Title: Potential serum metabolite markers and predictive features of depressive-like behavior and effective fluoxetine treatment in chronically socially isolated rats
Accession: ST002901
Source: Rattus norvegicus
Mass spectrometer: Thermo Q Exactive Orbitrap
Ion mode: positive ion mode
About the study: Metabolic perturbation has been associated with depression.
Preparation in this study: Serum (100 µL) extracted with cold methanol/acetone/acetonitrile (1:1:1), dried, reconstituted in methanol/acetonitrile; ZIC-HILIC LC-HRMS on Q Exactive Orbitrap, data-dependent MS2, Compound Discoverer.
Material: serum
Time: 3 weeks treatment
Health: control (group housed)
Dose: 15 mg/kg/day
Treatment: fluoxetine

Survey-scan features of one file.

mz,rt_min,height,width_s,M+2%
191.102,11.93,1.0e6,13,-
235.066,11.93,1.0e6,13,-
213.084,11.93,8.4e5,10,-
123.085,11.93,8.0e5,36,-
186.106,11.93,5.0e5,13,-
303.053,11.93,2.8e5,20,-
130.061,11.93,1.7e5,20,-
316.984,11.93,1.2e5,29,-
121.974,11.93,6.8e4,16,-
152.031,11.98,1.1e6,10,-
255.977,11.98,7.8e5,16,-
113.107,11.98,7.5e5,23,-
192.037,11.98,7.5e5,10,-
83.058,11.98,6.5e5,16,-
207.014,11.98,1.9e5,13,-
148.073,12.04,1.2e6,10,-
149.080,12.04,9.7e5,10,-
117.066,12.04,9.5e5,13,-
79.043,12.04,8.0e5,13,-
102.055,12.04,6.6e5,26,-
131.047,12.04,3.8e5,13,-
80.049,12.04,2.1e5,13,-
304.149,12.04,1.9e5,13,-
123.007,12.04,1.4e5,13,-
82.065,12.04,1.2e5,13,-
178.071,12.04,9.2e4,13,-
268.982,12.04,7.5e4,23,-
74.060,12.09,9.7e5,23,-
167.056,12.09,5.4e5,13,-
168.049,12.09,4.2e5,13,-
212.012,12.09,1.8e5,13,-
282.117,12.09,1.0e5,29,-
74.096,12.15,1.2e6,45,-
146.081,12.15,7.7e5,135,-
72.081,12.15,5.4e5,23,-
218.001,12.15,3.3e5,10,-
285.988,12.15,1.9e5,10,-
138.055,12.15,1.4e5,23,-
518.320,12.15,1.3e5,26,-
126.022,12.15,1.1e5,72,-
